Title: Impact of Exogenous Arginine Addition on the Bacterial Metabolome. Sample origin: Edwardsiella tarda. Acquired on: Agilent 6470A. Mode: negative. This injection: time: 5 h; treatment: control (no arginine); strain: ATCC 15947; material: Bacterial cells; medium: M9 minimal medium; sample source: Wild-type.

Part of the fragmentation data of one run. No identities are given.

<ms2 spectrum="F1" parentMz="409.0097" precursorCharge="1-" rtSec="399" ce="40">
<mass_to_charge>68.9943 78.9577 92.9945 116.9948 127.0755 152.9946 214.9921 216.9890 218.9562 218.9891 223.1699 224.8518 238.9917 240.9879 241.1805 252.9870 254.9868 264.9888 272.9943 276.9885 280.9844 288.9882 290.9865 292.9857 300.9874 302.9841 304.9817 308.9894 318.9824 320.9976 324.9885 328.9806 340.9815 348.9866 368.9825 388.9814</mass_to_charge>
<h>1317 1457 1465 886 1193 987 1332 1632 1972 1332 1286 913 1162 966 10000 3777 1622 2044 1299 1132 2107 3087 2671 1057 3790 4371 9150 1375 1253 2812 2821 3829 4636 3617 5027 8417</h>
</ms2>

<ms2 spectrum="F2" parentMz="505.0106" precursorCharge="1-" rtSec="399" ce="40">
<mass_to_charge>92.9950 112.9843 116.9943 164.9262 170.9859 178.9922 204.9884 214.9916 216.9897 240.9879 264.9890 266.9868 267.2323 268.2372 288.9890 290.9872 300.9897 308.9955 326.9860 336.9879 338.9859 340.9819 356.9915 358.9940 360.9897 376.9834 380.9951 384.9944 401.0000 404.9881 416.9914 421.0083 424.9845 444.9984 464.9973 485.0052</mass_to_charge>
<h>1246 971 1394 1382 977 1142 1053 1024 1251 981 1182 1321 1769 1759 1129 3428 1082 1378 1124 1429 1088 10000 998 1158 4878 1855 4600 964 2805 2487 895 1172 2119 2720 3184 3457</h>
</ms2>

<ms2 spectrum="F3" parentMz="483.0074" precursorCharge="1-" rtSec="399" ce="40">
<mass_to_charge>178.9926 202.9906 204.9872 218.8412 218.8666 226.9918 238.9916 240.9877 252.9900 258.9984 266.9863 268.9834 272.9962 276.9879 288.9870 290.9855 299.0129 310.9911 314.9846 318.9815 319.0188 326.9875 338.9830 352.9828 354.9837 358.9927 362.9871 372.9949 374.9863 378.9932 382.9802 398.9983 402.9767 422.9919 442.9980 462.9965</mass_to_charge>
<h>1789 1799 1775 1893 8796 2095 2177 3160 2869 3367 1932 2176 2647 1864 2187 10000 3146 1921 2474 5074 1999 3814 6251 3476 2686 5748 2318 1910 2862 3104 2997 1930 6567 5599 5723 8889</h>
</ms2>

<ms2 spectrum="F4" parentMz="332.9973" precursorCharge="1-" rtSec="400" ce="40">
<mass_to_charge>61.9873 92.9949 108.9888 112.9847 116.9947 129.9745 140.9946 154.9923 164.0829 166.9927 176.9955 178.9919 188.9953 194.0255 196.8690 204.9894 206.9870 209.0023 214.9929 216.9890 224.9965 226.9925 228.9892 244.9802 246.9991 248.9955 252.9864 264.8574 264.9885 266.9858 272.9734 272.9982 284.9953 292.9877 304.9835 312.9880</mass_to_charge>
<h>780 1047 719 2947 1892 817 1091 684 735 824 1492 2587 840 708 1393 1009 726 783 910 5327 1301 1710 2481 3251 903 1726 3843 1089 7860 8398 815 4545 2413 6540 1804 10000</h>
</ms2>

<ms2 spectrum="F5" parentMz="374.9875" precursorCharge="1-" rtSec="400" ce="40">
<mass_to_charge>63.9610 68.9945 79.9561 92.9947 102.9556 112.9844 116.9948 154.9916 202.9921 216.9887 218.9870 226.9923 228.9889 232.1089 238.9315 238.9926 240.9884 246.9986 259.0018 264.9878 266.9831 268.9820 274.9942 278.9862 286.9944 288.9896 290.9867 295.0027 304.9835 306.9785 307.1543 314.9839 326.9881 334.9885 354.9872 374.9854</mass_to_charge>
<h>505 1007 1234 597 3792 1294 469 675 563 688 505 850 938 517 753 731 1484 789 475 1182 1733 1309 1087 870 779 884 543 789 551 2083 457 6626 1080 4246 6348 10000</h>
</ms2>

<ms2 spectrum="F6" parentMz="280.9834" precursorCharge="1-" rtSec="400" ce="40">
<mass_to_charge>68.9943 79.9561 92.9946 96.9588 115.9194 116.9941 118.9915 130.9910 132.9894 144.9892 152.9957 154.9916 164.9951 166.9915 173.0016 176.9975 190.9916 194.9870 200.9954 204.9890 212.9968 213.1476 214.9917 216.9646 216.9883 219.0902 219.1165 221.0021 231.0051 232.9813 232.9985 233.0060 240.9883 252.9889 260.9990 263.1641</mass_to_charge>
<h>317 260 340 1630 259 1579 408 1034 311 455 282 407 426 1025 495 267 719 913 834 1705 648 599 966 253 976 576 1462 984 368 2420 439 510 10000 1216 5632 253</h>
</ms2>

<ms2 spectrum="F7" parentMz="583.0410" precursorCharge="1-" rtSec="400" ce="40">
<mass_to_charge>62.0304 68.9946 78.9575 92.9946 122.8936 146.9599 174.9553 193.2488 204.9899 217.8005 217.8354 217.8768 224.8627 242.9431 288.9881 290.9872 302.9865 310.9278 310.9952 326.9867 338.9843 352.9825 358.9905 374.9893 378.9186 379.0009 390.9865 399.0037 416.9880 419.0074 439.0150 442.9969 462.9959 482.9905 502.9810 563.0026</mass_to_charge>
<h>488 541 511 646 475 3401 10000 491 721 956 2430 621 693 3555 1700 712 1322 2429 557 645 4390 889 3293 624 788 2715 1001 2578 692 1978 1230 740 539 645 1057 949</h>
</ms2>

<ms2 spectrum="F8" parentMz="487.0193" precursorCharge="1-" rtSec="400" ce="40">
<mass_to_charge>92.9941 112.9848 140.9959 202.9926 216.9896 218.8719 240.9896 246.9999 252.9889 264.9897 272.9944 288.9919 290.9882 298.9913 300.9888 302.9845 314.9851 316.9826 318.9832 322.9910 338.9878 340.9863 342.9978 346.9877 363.0036 366.9831 375.0057 376.9855 378.9840 380.9841 386.9891 406.9947 426.9877 432.4084 446.9910 467.0013</mass_to_charge>
<h>1472 1461 1172 956 1459 7925 1197 1012 2769 1379 977 912 2783 974 2087 10000 2074 1609 1257 8013 3687 2112 5991 1142 3882 1697 1050 1913 1721 1323 3369 3176 5479 928 2866 4285</h>
</ms2>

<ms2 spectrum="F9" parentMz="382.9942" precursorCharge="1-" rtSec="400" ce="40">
<mass_to_charge>68.9944 110.9748 116.9950 178.9481 178.9918 190.9918 206.9865 214.9925 216.9894 218.9860 220.0659 226.9927 228.9877 238.9931 244.9841 246.9985 252.9902 256.9833 258.9993 262.9927 264.9901 266.9838 274.9952 276.9913 278.9867 282.9981 294.9860 298.9936 302.9830 314.9834 316.9856 322.9907 334.9911 342.9832 362.9899 382.9926</mass_to_charge>
<h>661 1379 789 842 944 792 721 725 742 629 2404 1061 2009 1072 698 1033 1176 1825 745 1073 1143 2605 1329 1165 1235 1874 1260 723 6431 3613 1499 5327 884 5391 5356 10000</h>
</ms2>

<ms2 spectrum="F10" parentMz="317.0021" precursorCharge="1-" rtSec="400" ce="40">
<mass_to_charge>112.9844 180.9721 228.9882 248.9610 256.9823 266.9856 276.9881 296.9959</mass_to_charge>
<h>10000 983 439 240 575 563 604 620</h>
</ms2>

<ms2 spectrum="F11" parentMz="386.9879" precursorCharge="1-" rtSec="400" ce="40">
<mass_to_charge>68.9946 92.9947 112.9845 114.9884 116.9943 136.8937 202.9924 216.9893 219.1741 219.2133 222.9984 230.9860 238.9931 240.9890 250.9919 252.9893 254.9853 258.9984 263.0121 266.9882 276.9903 278.9872 282.9811 286.9938 290.9854 298.9948 300.9899 302.9880 306.9830 316.9817 318.9777 326.9837 338.9880 346.9904 366.9787 386.9868</mass_to_charge>
<h>723 944 927 488 562 750 742 1072 951 497 1361 501 1149 1621 731 1055 713 1000 642 1017 1271 1364 1050 1392 1318 888 493 1014 2202 1608 1936 5479 948 4639 6465 10000</h>
</ms2>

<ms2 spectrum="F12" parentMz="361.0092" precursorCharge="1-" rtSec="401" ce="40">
<mass_to_charge>68.9942 89.0226 92.9941 112.9837 178.9893 202.9900 204.9882 214.9914 216.9866 219.8782 219.9052 220.1460 221.1539 228.9869 236.1048 250.9911 252.9881 254.9836 260.9954 264.9867 266.9826 270.9386 272.9958 276.9875 280.9808 290.9827 292.9811 293.1760 294.9785 300.9884 310.9899 312.9901 320.9957 340.9796 342.0040 344.9594</mass_to_charge>
<h>974 651 572 602 589 659 889 887 912 1404 1134 2119 4898 878 4880 953 5468 1340 467 1257 1250 493 3022 494 3639 2712 1283 2843 855 6454 634 550 6617 10000 504 1865</h>
</ms2>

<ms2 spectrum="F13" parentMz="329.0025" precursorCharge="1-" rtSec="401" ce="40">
<mass_to_charge>51.9738 64.9060 89.9246 90.9322 92.9946 99.9243 100.9323 102.9318 115.9195 116.9943 128.9953 130.9423 146.9223 148.9379 192.9286 192.9896 194.9854 200.9957 202.9920 216.9868 221.0012 238.9923 240.9881 241.0119 242.9842 248.9026 248.9967 252.9868 260.9022 260.9968 268.9826 278.9865 280.9825 288.9886 300.9903 308.9968</mass_to_charge>
<h>386 383 478 4880 632 498 595 898 1766 444 429 513 3788 465 1970 1004 555 672 1264 489 622 505 8149 824 837 587 564 946 531 834 6957 1165 937 10000 702 6472</h>
</ms2>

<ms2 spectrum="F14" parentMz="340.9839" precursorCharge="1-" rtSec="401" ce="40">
<mass_to_charge>68.9943 92.9944 96.9588 108.9894 116.9943 154.9915 164.9958 168.9878 178.9913 192.9891 204.9035 204.9891 214.9926 216.9889 217.7632 217.7904 234.9985 236.9955 240.9899 242.9861 244.9817 252.9879 253.9928 254.9854 255.0109 257.0034 264.9887 271.0008 272.9944 280.9807 290.9842 292.9829 300.9889 301.9943 320.9938 340.9792</mass_to_charge>
<h>387 803 395 353 414 790 271 216 311 266 288 1219 488 1571 1893 1013 255 801 285 228 253 3257 227 3025 297 361 316 317 1503 2268 1691 426 4209 266 2573 10000</h>
</ms2>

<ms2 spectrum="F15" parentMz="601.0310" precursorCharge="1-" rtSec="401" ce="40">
<mass_to_charge>54.9096 68.9949 78.9578 90.9323 146.9225 152.9945 166.9932 190.9948 192.9284 227.2008 232.9840 295.2640 296.2669 324.9880 326.9851 332.9985 340.9820 348.2014 374.9922 376.9818 388.9878 392.9991 396.8850 396.9889 416.9937 437.0023 440.9865 453.8739 457.0081 477.0122 488.4776 520.9943 581.0185</mass_to_charge>
<h>1472 1852 3196 1932 1982 2515 1609 1591 1556 2891 1573 2064 5498 1638 8374 1797 2076 1626 1866 10000 1917 1704 1750 9033 6099 6055 2126 1832 2129 2639 1941 2018 2413</h>
</ms2>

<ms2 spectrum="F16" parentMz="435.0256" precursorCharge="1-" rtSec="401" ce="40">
<mass_to_charge>78.9577 110.9840 167.0101 185.0208 219.8534 267.2328 290.9846 310.9918 311.9749 326.9856 328.9822 354.9778 374.9841 394.9828 414.9927</mass_to_charge>
<h>602 460 487 260 237 10000 354 209 443 351 337 345 474 452 510</h>
</ms2>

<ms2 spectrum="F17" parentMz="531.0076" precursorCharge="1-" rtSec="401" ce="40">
<mass_to_charge>78.9576 110.9841 185.0215 219.8651 295.2639 326.9850 463.2824 470.9980 511.0046</mass_to_charge>
<h>377 324 273 387 10000 285 3762 204 226</h>
</ms2>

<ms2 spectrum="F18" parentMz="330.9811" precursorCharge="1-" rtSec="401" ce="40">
<mass_to_charge>92.9274 116.9944 130.9909 148.9173 151.0751 152.0831 178.9910 180.9885 184.0728 194.9235 202.9910 204.9885 205.0859 209.1535 214.9917 216.9883 218.2100 240.1346 240.9876 242.9850 244.9832 250.9935 254.9845 262.9922 263.1648 264.9894 270.9988 282.9809 285.1478 287.1626 290.9844 291.9894 302.9836 310.9916 313.1417 330.9844</mass_to_charge>
<h>975 532 514 673 2363 481 971 835 814 543 545 551 880 490 909 1741 2632 660 1245 519 1176 1499 576 1046 1323 1050 1438 900 1358 2147 10000 543 1145 4361 3893 8415</h>
</ms2>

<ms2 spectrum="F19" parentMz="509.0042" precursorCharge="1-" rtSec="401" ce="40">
<mass_to_charge>68.9945 78.9575 146.9596 174.9551 178.9929 216.9903 218.1729 218.2053 218.2457 224.8553 240.9882 264.9892 276.9893 288.9896 302.9844 304.9132 314.9873 320.9977 322.9987 324.9893 332.9879 342.9811 344.9962 352.9812 362.9859 368.9894 388.9871 391.7842 400.9823 408.9924 420.9926 428.9914 448.9945 468.9984 489.0025 509.0017</mass_to_charge>
<h>1433 1154 2474 3997 1472 1221 1582 3960 1213 1384 1130 1373 3750 1456 1924 2961 2340 1263 1219 1998 1416 2284 2139 1416 1545 1377 3159 1130 1135 3625 1675 3801 3679 4553 4062 10000</h>
</ms2>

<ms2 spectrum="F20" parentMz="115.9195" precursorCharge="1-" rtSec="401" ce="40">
<mass_to_charge>99.9246 100.9249 115.9197</mass_to_charge>
<h>4641 157 10000</h>
</ms2>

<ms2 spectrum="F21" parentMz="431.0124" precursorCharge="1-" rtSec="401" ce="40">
<mass_to_charge>68.9946 78.9576 92.9945 116.9942 158.9776 178.9921 226.9656 226.9932 228.9886 240.9904 243.0073 246.9986 252.9890 262.9922 264.9885 276.9910 278.9874 284.9947 290.9854 294.9823 300.9905 302.9849 304.9825 306.9797 310.9939 314.9852 322.9941 326.9879 330.9775 340.9843 342.9845 350.9856 362.9886 370.9892 390.9786 410.9878</mass_to_charge>
<h>1620 2182 1278 1502 2107 1345 1242 2275 1769 1374 1529 2088 1461 1376 2753 1755 2140 1338 1856 1307 1195 4964 1612 1609 1492 3804 1680 1635 3417 3323 2323 6799 2177 5857 10000 8051</h>
</ms2>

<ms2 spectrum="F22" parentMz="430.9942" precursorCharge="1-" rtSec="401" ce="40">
<mass_to_charge>78.9579 92.9947 158.9776 178.9916 216.9892 217.9722 217.9994 222.9995 226.9671 226.9910 228.9891 240.9885 246.9983 264.9890 266.9845 276.9897 278.9868 283.0025 284.9939 290.9857 302.9845 304.9829 306.9820 310.9944 314.9869 326.9884 330.9773 340.9843 342.9826 346.9921 350.9850 362.9875 370.9893 390.9815 410.9851 430.9958</mass_to_charge>
<h>1350 928 1270 721 735 2876 2126 1097 875 786 1154 1035 895 2334 721 982 1292 1013 889 826 3223 787 1339 715 1779 1372 2520 1653 1965 876 3716 1119 4360 6382 5112 10000</h>
</ms2>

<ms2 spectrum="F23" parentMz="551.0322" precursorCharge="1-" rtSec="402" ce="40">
<mass_to_charge>68.9944 78.9579 112.9842 116.9945 220.0305 240.9900 272.9987 276.9901 290.9865 313.8906 314.9897 324.9921 326.9859 332.1799 334.9911 336.9977 340.9778 346.9918 364.9818 366.9961 376.9836 380.9901 382.9965 384.9915 387.0050 394.9903 402.9868 407.0099 427.0177 430.9940 450.9926 471.0002 490.9965 511.0019 522.4291 531.0097</mass_to_charge>
<h>1068 1078 978 1504 5098 1246 1052 3464 2147 1053 2120 1433 10000 1005 1311 1024 1936 7427 1476 5620 1420 1085 1177 1321 4902 1204 1052 1763 1638 1339 1882 2047 2024 1665 1080 2000</h>
</ms2>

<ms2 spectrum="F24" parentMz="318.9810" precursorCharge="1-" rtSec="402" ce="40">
<mass_to_charge>68.9946 92.9942 108.9896 112.9843 114.9888 116.9941 118.9914 136.8937 154.9915 166.9923 168.9885 182.9870 190.9920 194.9871 202.9925 204.9888 210.9984 214.9922 218.9878 222.9989 228.9897 230.9867 232.9830 238.9916 240.9893 248.9971 250.9938 252.9901 254.9867 259.0004 268.9848 270.9769 278.9831 290.9851 298.9922 318.9850</mass_to_charge>
<h>554 1428 457 1467 789 2122 510 701 1431 952 1040 1058 705 475 1366 1328 495 668 537 566 1163 777 1780 1832 919 542 1626 795 903 1942 801 496 10000 2446 7437 8555</h>
</ms2>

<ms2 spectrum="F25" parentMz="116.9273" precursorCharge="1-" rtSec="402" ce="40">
<mass_to_charge>99.9246 100.9247 116.9277</mass_to_charge>
<h>1750 212 10000</h>
</ms2>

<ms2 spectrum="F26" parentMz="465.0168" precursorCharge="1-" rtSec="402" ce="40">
<mass_to_charge>78.9577 110.9837 185.0213 218.7630 267.1964 267.2325 268.1998 268.2354 290.9860 295.2637 296.2672 297.2701 300.9907 364.9815 384.9904 404.9830 424.9890 444.9966</mass_to_charge>
<h>792 268 363 511 1802 690 928 226 266 2903 10000 1888 219 327 277 296 357 279</h>
</ms2>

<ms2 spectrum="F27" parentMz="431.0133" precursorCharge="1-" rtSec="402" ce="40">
<mass_to_charge>78.9579 92.9942 158.9772 190.9916 202.9919 222.9985 226.9658 226.9914 228.9882 240.9889 246.9988 252.9902 256.9836 264.9894 266.9836 276.9889 278.9868 282.9998 290.9861 302.9822 306.9820 310.9957 314.9870 322.9926 326.9880 330.9760 340.9842 342.9824 346.9896 350.9844 360.9909 362.9890 364.9869 370.9900 390.9794 410.9945</mass_to_charge>
<h>2149 984 1642 924 1421 1410 1694 1252 1412 1122 1957 1068 1135 2925 1484 1062 1904 1285 1836 3855 1984 1576 2277 2238 1539 3138 2722 2316 894 5839 967 1544 894 5164 10000 7922</h>
</ms2>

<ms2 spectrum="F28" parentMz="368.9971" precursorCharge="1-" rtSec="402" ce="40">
<mass_to_charge>92.9945 108.9893 116.9939 136.9312 163.0755 164.9263 166.9916 171.1381 174.9546 178.9909 204.9890 214.9913 216.9886 218.9860 232.9135 232.9833 238.9921 240.9886 244.9841 252.9875 254.9867 264.9901 268.9846 278.9859 280.9821 282.9474 282.9812 284.9960 288.9874 300.9872 302.9865 304.9836 308.9967 328.9797 340.9826 348.9872</mass_to_charge>
<h>971 561 875 567 663 1943 841 1663 822 838 893 651 1270 1236 703 909 737 1494 878 2305 1020 1515 1534 1126 1912 683 1536 735 4067 2348 1232 1209 3317 10000 1493 6954</h>
</ms2>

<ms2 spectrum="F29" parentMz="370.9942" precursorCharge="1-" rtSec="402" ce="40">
<mass_to_charge>68.9945 92.9944 135.0447 154.9912 166.9232 166.9920 170.9872 178.9918 186.9976 204.9889 214.9919 216.9881 218.2422 218.2696 226.9929 234.9993 235.9248 240.9898 242.9872 244.9838 250.9917 254.9850 262.9936 264.9888 266.9828 270.9987 283.0015 286.9920 290.9826 302.9840 304.9818 310.9913 322.9929 330.9850 350.9831 370.9897</mass_to_charge>
<h>508 800 542 588 944 778 1249 561 555 1020 1122 2115 1802 2712 850 744 898 729 1111 859 845 963 1448 2065 2073 1375 871 1122 3318 4937 1948 2096 990 4995 5239 10000</h>
</ms2>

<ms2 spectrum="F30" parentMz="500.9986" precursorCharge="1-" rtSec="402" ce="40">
<mass_to_charge>92.9946 217.9847 240.9895 266.9843 276.9897 288.9878 290.9866 296.9958 310.9946 312.9880 314.9884 317.0013 326.9865 337.0074 340.9876 350.9894 352.9856 356.9737 357.0155 360.9902 376.9817 380.9821 396.9886 400.9901 416.9962 420.9898 440.9892 460.9978 481.0058 500.9989</mass_to_charge>
<h>805 10000 956 1141 4226 1370 3540 4272 793 1522 2329 3457 1945 3794 893 1232 1636 1600 2468 1687 2358 1511 1754 1650 954 2827 3289 2976 2749 6382</h>
</ms2>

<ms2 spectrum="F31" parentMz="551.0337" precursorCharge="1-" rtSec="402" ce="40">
<mass_to_charge>112.9841 152.9948 170.9871 219.1936 240.9889 248.9956 276.9894 278.9149 290.9872 296.9962 314.9861 324.9917 326.9856 338.9894 340.9803 346.9899 358.9897 362.9879 366.9973 376.9807 378.9874 387.0036 407.0094 410.9889 430.9876 450.9908 470.9939 491.0031 503.0938 511.0025 531.0106</mass_to_charge>
<h>1462 1523 1398 9097 1837 1970 3643 1124 3301 1810 1372 1688 10000 1573 5083 7378 1715 2551 7622 1456 1399 5596 4089 2089 1571 2113 2563 3484 1136 1824 2250</h>
</ms2>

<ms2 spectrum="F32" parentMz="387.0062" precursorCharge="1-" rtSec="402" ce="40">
<mass_to_charge>68.9942 112.9841 116.9943 136.8940 154.9911 166.9929 202.9920 204.9892 216.9883 219.1615 219.2023 222.9987 234.9967 238.9921 240.9888 250.9917 252.9890 254.9846 258.9993 260.9946 263.0122 266.9857 276.9884 278.9832 282.9815 286.9933 290.9862 298.9931 302.9859 306.9842 316.9830 318.9785 326.9838 338.9894 346.9894 366.9773</mass_to_charge>
<h>714 1148 789 880 616 758 884 818 1266 823 860 1112 634 873 1738 1016 1581 1042 968 755 767 1043 1502 2075 1658 1374 1791 749 1241 2428 1866 2309 6567 1450 6515 10000</h>
</ms2>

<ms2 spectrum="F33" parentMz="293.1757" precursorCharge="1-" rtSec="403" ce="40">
<mass_to_charge>71.0126 177.0914 192.1149 193.1589 205.1226 220.1463 221.1542 222.1572 236.1051 237.1088 252.9869 272.9982 293.1757</mass_to_charge>
<h>610 338 863 576 429 4824 10000 551 7563 420 477 370 2644</h>
</ms2>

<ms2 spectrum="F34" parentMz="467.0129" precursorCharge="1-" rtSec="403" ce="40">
<mass_to_charge>78.9577 92.9943 108.9891 216.9884 228.9884 240.9871 250.9926 251.2010 252.9867 264.9888 266.9845 269.2122 270.2157 271.0002 290.9862 292.9842 296.2674 298.2754 300.9905 302.9846 316.9849 318.9788 322.9910 326.9882 338.9888 340.9854 342.9902 346.9934 358.9899 363.0026 366.9839 380.9854 386.9832 406.9779 426.9843 446.9979</mass_to_charge>
<h>1466 1105 687 854 1539 969 778 1013 1152 744 688 10000 4016 883 2085 778 1160 1168 1033 3394 776 805 2328 920 1787 1521 828 706 901 876 2190 752 2369 2452 3403 3357</h>
</ms2>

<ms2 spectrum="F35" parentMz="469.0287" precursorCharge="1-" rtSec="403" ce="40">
<mass_to_charge>92.9944 112.9844 116.9948 218.0667 218.0926 228.9894 264.9881 266.9871 276.9903 278.9869 284.9950 290.9856 298.9927 300.9901 302.9873 305.0015 312.9891 314.9864 320.9975 325.0046 328.9860 340.9838 342.9826 344.9742 345.0186 348.9907 362.9923 364.9858 368.9908 378.9849 380.9798 384.9925 388.9826 408.9858 428.9823 448.9919</mass_to_charge>
<h>1728 3400 2143 10000 3477 2299 7001 3968 2446 2510 5656 2149 2004 3845 5380 7026 3068 3469 2955 3964 1980 2607 2350 2135 2427 3503 2079 4246 5217 1787 1754 2375 8421 8020 8747 9758</h>
</ms2>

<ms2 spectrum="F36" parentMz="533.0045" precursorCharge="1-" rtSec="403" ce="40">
<mass_to_charge>78.9579 92.9946 240.9900 252.9882 266.9867 267.1967 267.2328 268.2003 288.9880 290.9854 295.2648 296.2671 297.2705 302.9870 308.9958 318.9818 326.9873 329.0021 340.9844 349.0080 352.9875 368.9751 369.0190 372.9951 389.0270 392.9923 408.9864 412.9901 432.9916 452.9906 464.2923 465.2886 472.9995 492.9993 513.0085 533.0095</mass_to_charge>
<h>1230 737 696 709 716 2428 1229 1775 2539 1262 3618 10000 1582 1581 1938 717 922 1648 1510 1631 617 935 742 793 739 595 914 828 936 1423 3528 1324 1371 867 1066 2922</h>
</ms2>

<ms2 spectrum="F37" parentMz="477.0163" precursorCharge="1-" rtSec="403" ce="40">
<mass_to_charge>54.9375 78.9576 92.9949 108.9898 207.0035 240.9878 252.9890 256.9848 264.9906 266.9864 270.9958 278.9856 288.9903 290.9857 292.9854 300.9900 302.9856 312.9918 316.9845 320.9925 326.9861 328.9836 330.9817 332.9962 336.9942 340.9855 350.9868 356.9919 368.9803 376.9834 388.9883 396.9888 408.9880 416.9872 436.9844 457.0001</mass_to_charge>
<h>1552 2422 1979 1715 1444 2770 2021 1678 4441 1837 1887 1844 4203 1974 2900 2162 4832 3041 1813 1611 4555 3357 3670 2346 3238 2711 2449 3768 2250 9523 1559 6293 2018 9000 8867 10000</h>
</ms2>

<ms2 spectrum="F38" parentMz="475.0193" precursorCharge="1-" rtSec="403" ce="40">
<mass_to_charge>67.8931 68.9944 92.9939 217.8198 217.8467 240.9877 248.9945 252.9904 264.9856 266.9849 276.9875 283.0009 286.9907 288.9905 290.9861 300.9892 302.9850 306.9865 318.9797 326.9864 334.9932 346.9950 354.9829 364.9846 366.9846 368.9787 374.9819 386.9903 394.9950 414.9820 434.9927 454.9927</mass_to_charge>
<h>954 1888 1203 10000 3217 1426 1117 1807 1209 1730 1570 1119 1343 1435 2926 1768 2996 1314 1899 4625 1164 1810 3636 1585 1755 1367 5763 1503 4778 8185 6934 7547</h>
</ms2>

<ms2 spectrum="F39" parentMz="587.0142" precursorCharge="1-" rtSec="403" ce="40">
<mass_to_charge>63.0769 68.9948 78.9578 217.7978 217.8386 217.8769 224.8464 240.9903 261.8256 278.9878 302.9892 308.9997 329.0037 343.0000 352.9844 354.9816 363.0051 374.9910 378.9861 382.9974 402.9763 422.9895 442.9931 463.0006 486.9938 547.0117 587.0183</mass_to_charge>
<h>1464 1965 2401 5132 5767 1710 2087 2268 1707 1819 1754 1881 1859 1531 5063 1909 2240 2500 1652 2546 10000 5796 4749 2900 2313 2869 6553</h>
</ms2>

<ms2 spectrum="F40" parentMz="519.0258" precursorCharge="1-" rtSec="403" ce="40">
<mass_to_charge>68.9945 78.9574 92.9946 110.9743 116.9945 134.0460 211.0007 228.9879 248.0970 252.9903 264.9879 267.2363 278.9854 288.9872 290.9881 292.9840 302.9864 303.3719 314.9843 326.9852 328.9834 334.9919 342.9913 350.9866 352.9813 354.9996 375.0074 390.9877 392.9904 395.0152 398.9890 418.9922 438.9925 458.9945 478.9974 498.9989</mass_to_charge>
<h>695 3088 1090 860 880 10000 1104 779 1519 675 1536 904 1020 676 1046 945 820 789 6992 964 1359 4463 938 1470 1245 4478 3044 987 770 901 2146 1265 2085 2218 2103 2163</h>
</ms2>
